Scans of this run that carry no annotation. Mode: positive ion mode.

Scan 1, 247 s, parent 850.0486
{"mz": [147.044, 173.065, 207.066, 228.021, 253.975, 288.186, 358.661, 359.942, 364.168, 366.227, 410.935, 416.260, 419.104, 437.092, 458.139, 491.312, 498.672, 506.665, 520.093, 520.755, 564.102, 575.182, 584.181, 595.063, 600.570, 607.244, 621.040, 639.201, 652.083, 672.771, 737.674, 789.709, 798.185, 808.006, 846.933, 850.056], "RelativeIntensity": [269, 250, 328, 284, 225, 250, 235, 225, 235, 225, 260, 328, 255, 304, 289, 260, 235, 250, 235, 274, 264, 323, 260, 255, 260, 240, 255, 240, 230, 250, 431, 245, 289, 999, 279, 504]}

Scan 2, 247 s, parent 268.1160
{"mz": [95.050, 97.061, 101.058, 118.969, 121.064, 123.081, 135.116, 138.093, 139.043, 149.146, 162.878, 165.129, 165.973, 169.084, 177.125, 177.159, 181.124, 190.083, 195.088, 196.053, 202.090, 203.103, 209.980, 215.140, 219.109, 222.119, 225.154, 228.096, 234.099, 236.050, 241.036, 247.087, 250.087, 251.125, 261.096, 268.119], "RelativeIntensity": [743, 538, 615, 602, 999, 564, 961, 500, 640, 910, 602, 705, 512, 653, 705, 564, 820, 679, 897, 525, 692, 628, 653, 820, 871, 871, 717, 628, 845, 653, 820, 705, 922, 666, 602, 884]}

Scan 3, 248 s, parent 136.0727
{"mz": [99.027, 103.944, 117.029, 124.013, 124.053, 125.884, 127.981, 136.072], "RelativeIntensity": [38, 293, 98, 413, 353, 255, 458, 999]}

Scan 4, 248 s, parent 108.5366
{"mz": [87.001, 95.009, 97.029, 98.984, 105.001], "RelativeIntensity": [999, 787, 635, 776, 423]}

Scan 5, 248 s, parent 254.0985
{"mz": [87.046, 93.072, 98.986, 102.098, 110.070, 122.017, 125.098, 142.121, 151.109, 152.967, 165.126, 167.107, 171.786, 172.100, 173.094, 182.077, 184.087, 193.127, 194.084, 195.102, 197.115, 199.146, 205.002, 205.974, 209.191, 210.086, 212.108, 215.054, 220.016, 231.988, 235.107, 236.171, 238.164, 239.153, 243.102, 254.098], "RelativeIntensity": [553, 369, 346, 307, 353, 307, 330, 438, 346, 453, 369, 300, 599, 822, 476, 307, 577, 500, 400, 353, 346, 315, 300, 553, 338, 584, 538, 430, 407, 377, 507, 315, 300, 400, 446, 999]}

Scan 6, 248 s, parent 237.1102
{"mz": [85.102, 97.990, 117.089, 122.107, 124.020, 124.035, 145.085, 153.048, 159.081, 161.094, 164.004, 172.992, 177.114, 177.953, 187.023, 191.112, 196.092, 205.116, 207.057, 211.853, 212.027, 232.980, 235.060, 237.108], "RelativeIntensity": [284, 194, 232, 346, 142, 218, 204, 256, 99, 270, 151, 241, 289, 175, 137, 265, 350, 175, 189, 71, 109, 303, 166, 999]}

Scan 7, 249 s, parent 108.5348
{"mz": [79.513, 80.887, 89.158, 96.511, 98.015, 98.510, 99.532, 104.832, 106.034], "RelativeIntensity": [285, 234, 227, 448, 376, 999, 324, 344, 415]}

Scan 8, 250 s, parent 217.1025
{"mz": [87.044, 98.895, 99.081, 110.101, 115.979, 117.055, 141.053, 143.084, 145.082, 169.976, 170.049, 172.087, 173.049, 175.079, 176.930, 187.068, 203.136, 217.103], "RelativeIntensity": [118, 138, 183, 86, 211, 208, 218, 163, 157, 131, 128, 125, 221, 237, 99, 170, 86, 999]}

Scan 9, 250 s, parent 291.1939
{"mz": [124.086, 124.163, 136.075, 153.055, 161.058, 162.057, 163.070, 165.033, 179.068, 180.070, 185.061, 190.159, 197.076, 205.033, 205.098, 206.013, 206.930, 215.112, 217.179, 218.111, 227.057, 229.954, 231.144, 241.058, 245.061, 251.117, 257.180, 262.130, 263.077, 268.080, 269.041, 275.058, 275.167, 275.197, 281.089, 286.096], "RelativeIntensity": [298, 283, 273, 204, 999, 259, 259, 194, 810, 253, 214, 184, 338, 303, 253, 199, 199, 194, 283, 259, 214, 224, 199, 338, 303, 244, 253, 303, 204, 358, 244, 199, 184, 244, 234, 209]}

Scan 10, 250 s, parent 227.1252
{"mz": [98.978, 134.112, 149.131, 159.970, 162.057, 165.129, 166.111, 181.027, 182.161, 183.034, 184.978, 185.095, 185.165, 190.160, 201.059, 203.083, 204.090, 204.986, 205.099, 206.083, 207.095, 211.062, 216.123, 219.085, 222.023, 225.243, 227.125], "RelativeIntensity": [165, 146, 113, 182, 74, 118, 212, 121, 105, 105, 105, 116, 149, 127, 151, 162, 195, 74, 151, 157, 113, 80, 129, 83, 116, 99, 999]}

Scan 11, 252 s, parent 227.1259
{"mz": [84.961, 110.067, 111.085, 114.093, 123.044, 125.105, 136.911, 143.994, 148.121, 154.089, 163.153, 164.101, 164.994, 165.058, 173.063, 180.010, 180.176, 181.162, 183.153, 184.987, 185.108, 186.950, 191.083, 193.164, 198.197, 203.075, 203.149, 204.093, 205.154, 207.007, 209.080, 209.152, 210.194, 211.143, 212.060, 227.127], "RelativeIntensity": [151, 97, 162, 233, 134, 168, 168, 154, 159, 122, 125, 120, 148, 117, 120, 159, 128, 194, 122, 105, 191, 120, 168, 174, 108, 142, 196, 171, 148, 159, 102, 97, 80, 140, 176, 999]}

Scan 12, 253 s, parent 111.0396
{"mz": [77.996, 79.021, 87.005, 88.024, 89.037, 97.030, 99.014, 101.949, 102.990, 111.039], "RelativeIntensity": [350, 421, 397, 666, 310, 999, 660, 134, 409, 327]}

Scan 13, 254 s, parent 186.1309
{"mz": [84.955, 98.985, 111.080, 116.010, 116.068, 117.978, 127.092, 139.111, 142.988, 143.995, 145.047, 145.099, 155.061, 155.952, 162.010, 163.115, 167.143, 171.013, 180.010, 181.949, 182.832, 183.820, 186.132], "RelativeIntensity": [368, 850, 574, 999, 241, 689, 494, 586, 551, 528, 551, 161, 758, 172, 586, 551, 678, 413, 368, 413, 402, 321, 919]}

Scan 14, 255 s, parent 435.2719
{"mz": [114.047, 124.105, 133.067, 139.111, 155.060, 157.090, 165.093, 177.133, 193.086, 201.130, 208.089, 225.077, 225.113, 237.059, 239.136, 261.158, 284.904, 293.121, 304.104, 314.121, 319.152, 320.134, 321.313, 335.202, 361.214, 376.091, 376.130, 379.833, 383.231, 385.082, 398.318, 401.216, 418.255, 433.223, 433.272, 435.272], "RelativeIntensity": [157, 145, 110, 181, 110, 174, 164, 145, 117, 129, 120, 136, 120, 169, 131, 122, 124, 134, 115, 131, 136, 110, 157, 124, 134, 162, 148, 145, 131, 164, 124, 253, 129, 220, 160, 999]}

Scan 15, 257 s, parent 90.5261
{"mz": [79.023, 87.008, 88.010, 88.910], "RelativeIntensity": [814, 357, 999, 485]}

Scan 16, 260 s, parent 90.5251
{"mz": [79.015, 88.025, 90.524], "RelativeIntensity": [384, 999, 287]}

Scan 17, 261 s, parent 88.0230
{"mz": [76.519], "RelativeIntensity": [999]}

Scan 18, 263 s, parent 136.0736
{"mz": [115.044, 117.959, 134.014, 136.076], "RelativeIntensity": [186, 166, 104, 999]}

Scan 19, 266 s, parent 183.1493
{"mz": [83.069, 95.086, 96.082, 97.962, 101.951, 107.953, 111.117, 117.040, 125.070, 125.990, 126.010, 138.128, 140.967, 141.964, 143.974, 145.040, 153.066, 156.139, 159.974, 160.986, 161.079, 162.065, 165.140, 170.122, 172.091], "RelativeIntensity": [770, 843, 999, 416, 427, 343, 739, 510, 489, 677, 448, 770, 572, 614, 479, 635, 468, 916, 635, 458, 562, 531, 624, 395, 697]}

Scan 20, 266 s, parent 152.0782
{"mz": [125.087, 126.953, 129.062, 131.996, 133.101, 133.136, 138.029, 139.977, 147.029], "RelativeIntensity": [660, 774, 886, 210, 886, 258, 838, 806, 999]}

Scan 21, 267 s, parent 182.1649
{"mz": [97.969, 111.118, 113.964, 119.903, 123.116, 138.126, 140.974, 141.002, 141.958, 142.095, 142.971, 144.968, 156.154, 158.023, 159.019, 159.965, 161.038, 165.088, 169.967, 172.094, 177.032, 180.050, 182.163], "RelativeIntensity": [825, 513, 504, 104, 434, 478, 330, 539, 921, 365, 460, 495, 443, 408, 460, 999, 504, 391, 565, 599, 504, 521, 825]}

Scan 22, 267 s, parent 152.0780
{"mz": [96.053, 97.992, 99.036, 109.066, 122.046, 129.063, 133.949, 147.022, 148.949, 150.079, 152.080], "RelativeIntensity": [445, 576, 80, 452, 335, 999, 430, 255, 95, 635, 379]}

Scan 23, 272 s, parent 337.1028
{"mz": [95.087, 123.078, 124.124, 155.107, 169.084, 177.158, 182.907, 192.133, 195.174, 203.099, 206.077, 209.084, 236.067, 243.071, 249.093, 257.169, 262.118, 276.132, 277.180, 279.064, 281.107, 284.108, 292.031, 293.153, 295.080, 297.102, 297.136, 299.073, 317.220, 318.172, 320.235, 329.737, 330.897, 335.185, 335.232, 337.102], "RelativeIntensity": [445, 431, 424, 335, 280, 397, 280, 287, 397, 246, 397, 274, 322, 342, 274, 431, 274, 240, 397, 322, 349, 274, 274, 315, 294, 280, 274, 260, 445, 342, 240, 390, 260, 240, 274, 999]}

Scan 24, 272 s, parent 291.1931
{"mz": [95.048, 107.075, 136.078, 137.143, 143.106, 155.134, 160.108, 161.059, 161.096, 165.100, 165.123, 167.019, 168.046, 179.069, 183.074, 183.095, 196.086, 199.899, 205.042, 211.079, 216.044, 230.115, 231.101, 235.048, 243.027, 243.061, 246.071, 248.109, 260.967, 261.050, 265.117, 270.145, 272.162, 273.140, 275.204, 279.127], "RelativeIntensity": [213, 298, 186, 355, 231, 160, 151, 999, 173, 302, 200, 173, 151, 559, 240, 200, 271, 155, 235, 191, 151, 204, 195, 249, 204, 191, 195, 169, 213, 195, 169, 151, 186, 178, 200, 173]}

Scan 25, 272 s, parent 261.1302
{"mz": [90.974, 119.046, 138.045, 142.038, 143.995, 155.109, 163.144, 177.016, 179.194, 188.101, 190.047, 196.158, 220.019, 221.049, 221.869, 223.798, 231.120, 232.961, 236.192, 238.041, 239.030, 240.033, 242.021, 242.761, 244.076, 245.156, 259.123, 261.130], "RelativeIntensity": [131, 155, 210, 117, 131, 106, 76, 73, 68, 133, 131, 226, 120, 112, 128, 79, 142, 90, 120, 144, 161, 101, 133, 128, 136, 139, 106, 999]}

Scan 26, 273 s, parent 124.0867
{"mz": [80.005, 96.098, 99.022, 124.086], "RelativeIntensity": [187, 170, 156, 999]}

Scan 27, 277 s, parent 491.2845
{"mz": [125.099, 161.059, 179.067, 189.047, 189.128, 199.049, 199.120, 211.068, 244.211, 253.074, 265.164, 269.093, 283.209, 293.162, 311.166, 365.183, 372.057, 379.209, 396.167, 397.894, 400.655, 402.719, 408.047, 410.654, 419.182, 432.057, 437.343, 450.120, 454.255, 462.273, 464.173, 471.275, 471.343, 484.288, 489.253, 491.283], "RelativeIntensity": [116, 121, 121, 143, 109, 123, 121, 118, 143, 113, 113, 111, 111, 131, 109, 118, 111, 155, 123, 111, 113, 141, 121, 126, 113, 145, 145, 123, 111, 121, 131, 116, 111, 136, 173, 999]}

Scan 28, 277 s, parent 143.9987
{"mz": [84.959, 102.968, 104.004, 105.099, 108.854, 121.965, 125.985, 143.996], "RelativeIntensity": [209, 255, 385, 137, 150, 575, 385, 999]}

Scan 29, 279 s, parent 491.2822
{"mz": [89.106, 123.083, 163.026, 171.136, 177.096, 187.116, 207.104, 208.006, 217.084, 218.110, 223.154, 227.121, 234.194, 285.213, 292.162, 295.126, 310.892, 320.230, 349.652, 352.193, 352.226, 353.201, 375.008, 409.273, 414.195, 414.664, 417.263, 419.280, 421.294, 427.708, 431.223, 437.309, 446.945, 465.146, 489.347, 491.288], "RelativeIntensity": [150, 125, 127, 141, 127, 173, 98, 141, 98, 102, 157, 114, 105, 114, 132, 152, 121, 100, 134, 114, 100, 102, 173, 105, 139, 134, 196, 107, 107, 125, 125, 107, 109, 121, 130, 999]}

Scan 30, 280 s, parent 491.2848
{"mz": [78.977, 94.066, 103.054, 121.101, 125.100, 142.090, 179.104, 191.101, 194.084, 209.116, 237.025, 256.943, 299.160, 324.147, 327.240, 328.097, 331.100, 335.102, 369.323, 381.678, 402.980, 410.958, 417.164, 451.072, 453.334, 455.207, 458.283, 459.113, 466.066, 471.244, 474.296, 489.031, 489.248, 489.260, 489.282, 491.283], "RelativeIntensity": [102, 112, 82, 93, 91, 76, 118, 104, 104, 120, 80, 74, 74, 95, 76, 74, 74, 99, 87, 77, 79, 82, 76, 91, 84, 87, 90, 98, 77, 90, 107, 79, 82, 93, 117, 999]}

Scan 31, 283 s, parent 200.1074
{"mz": [100.958, 106.062, 108.043, 108.864, 109.047, 109.101, 113.966, 130.965, 135.033, 158.093, 161.069, 166.081, 167.038, 176.084, 177.975, 179.003, 180.077, 188.113, 200.108], "RelativeIntensity": [86, 109, 178, 10, 109, 31, 72, 78, 127, 98, 74, 113, 10, 92, 107, 107, 90, 100, 999]}

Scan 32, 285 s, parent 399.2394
{"mz": [97.104, 109.099, 155.115, 167.136, 171.103, 183.088, 191.122, 197.046, 208.130, 227.128, 228.124, 235.095, 248.151, 256.982, 258.105, 266.133, 267.071, 279.092, 293.125, 295.123, 308.154, 311.078, 339.885, 355.191, 358.105, 363.145, 369.194, 377.117, 380.193, 380.333, 381.229, 382.993, 383.277, 386.245, 397.263, 397.311], "RelativeIntensity": [504, 494, 595, 454, 515, 434, 444, 444, 434, 999, 454, 454, 454, 555, 464, 625, 555, 555, 625, 575, 625, 494, 565, 434, 636, 545, 585, 424, 494, 434, 464, 424, 515, 605, 858, 444]}

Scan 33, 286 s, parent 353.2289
{"mz": [82.026, 93.070, 97.063, 110.067, 111.079, 137.051, 150.139, 154.057, 156.077, 161.074, 171.123, 177.019, 183.053, 185.101, 191.108, 201.162, 219.095, 237.114, 237.200, 241.173, 263.112, 276.220, 282.281, 289.142, 292.271, 294.286, 307.097, 313.143, 313.186, 320.260, 322.201, 324.020, 331.293, 333.221, 350.099, 351.219], "RelativeIntensity": [528, 678, 655, 574, 539, 735, 723, 551, 597, 505, 586, 505, 597, 517, 597, 562, 712, 574, 528, 517, 494, 620, 792, 494, 700, 586, 643, 620, 586, 689, 655, 666, 494, 562, 482, 999]}

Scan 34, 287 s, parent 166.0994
{"mz": [84.959, 84.976, 85.964, 91.059, 124.084, 125.094, 125.988, 126.931, 137.878, 143.995, 149.022, 149.097, 162.004, 163.071], "RelativeIntensity": [999, 274, 249, 182, 253, 174, 386, 41, 336, 274, 162, 162, 191, 199]}

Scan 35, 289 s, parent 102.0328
{"mz": [79.019, 83.049, 88.022, 90.880, 91.029, 97.029, 99.925], "RelativeIntensity": [239, 239, 999, 132, 209, 474, 202]}

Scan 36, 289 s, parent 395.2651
{"mz": [90.989, 93.072, 109.068, 111.051, 114.086, 124.084, 125.092, 131.076, 143.097, 155.102, 173.091, 204.042, 209.108, 213.117, 216.071, 223.135, 229.179, 255.094, 264.131, 288.168, 289.161, 295.162, 297.150, 303.218, 303.244, 304.220, 316.115, 335.164, 338.199, 347.191, 357.205, 375.011, 377.247, 377.317, 393.218, 393.317], "RelativeIntensity": [215, 188, 235, 282, 200, 255, 219, 270, 208, 188, 204, 262, 204, 259, 341, 239, 999, 200, 212, 239, 231, 192, 204, 388, 329, 251, 192, 212, 204, 188, 227, 215, 462, 266, 208, 208]}

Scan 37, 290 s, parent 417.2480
{"mz": [97.098, 105.075, 112.078, 115.997, 131.975, 149.093, 150.094, 159.112, 171.086, 171.104, 174.118, 175.109, 184.068, 189.081, 207.103, 221.156, 229.143, 230.137, 237.114, 241.144, 245.143, 281.061, 302.106, 303.081, 303.161, 307.908, 314.379, 331.111, 354.153, 357.220, 361.205, 373.142, 399.164, 399.240, 400.247, 417.248], "RelativeIntensity": [78, 65, 96, 73, 88, 66, 87, 67, 80, 152, 82, 99, 74, 86, 79, 69, 94, 67, 77, 95, 152, 86, 73, 86, 73, 78, 82, 78, 86, 71, 66, 75, 86, 77, 120, 999]}

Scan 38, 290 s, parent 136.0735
{"mz": [83.039, 96.016, 98.006, 103.127, 124.054, 125.034, 136.072], "RelativeIntensity": [21, 272, 293, 68, 251, 153, 999]}

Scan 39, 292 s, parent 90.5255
{"mz": [79.018, 79.104, 82.022, 88.022, 88.099], "RelativeIntensity": [274, 149, 342, 999, 68]}

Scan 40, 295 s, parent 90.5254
{"mz": [76.514, 78.982, 79.018, 79.118, 79.219, 79.515, 79.596, 80.325, 88.023], "RelativeIntensity": [239, 170, 369, 51, 69, 130, 33, 36, 999]}

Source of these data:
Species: Homo sapiens
MS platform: maXis
Preparation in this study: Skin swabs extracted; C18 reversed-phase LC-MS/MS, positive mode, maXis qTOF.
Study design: Skin swabs from Hadza people and from chimpanzees, plus environmental items such as repellents, were profiled by untargeted LC-MS/MS. The design compares skin of different body sites and species against control blanks.
Material: skin swab
Method: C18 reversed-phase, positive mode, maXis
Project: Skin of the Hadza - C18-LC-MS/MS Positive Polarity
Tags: food, honey, plants, environment
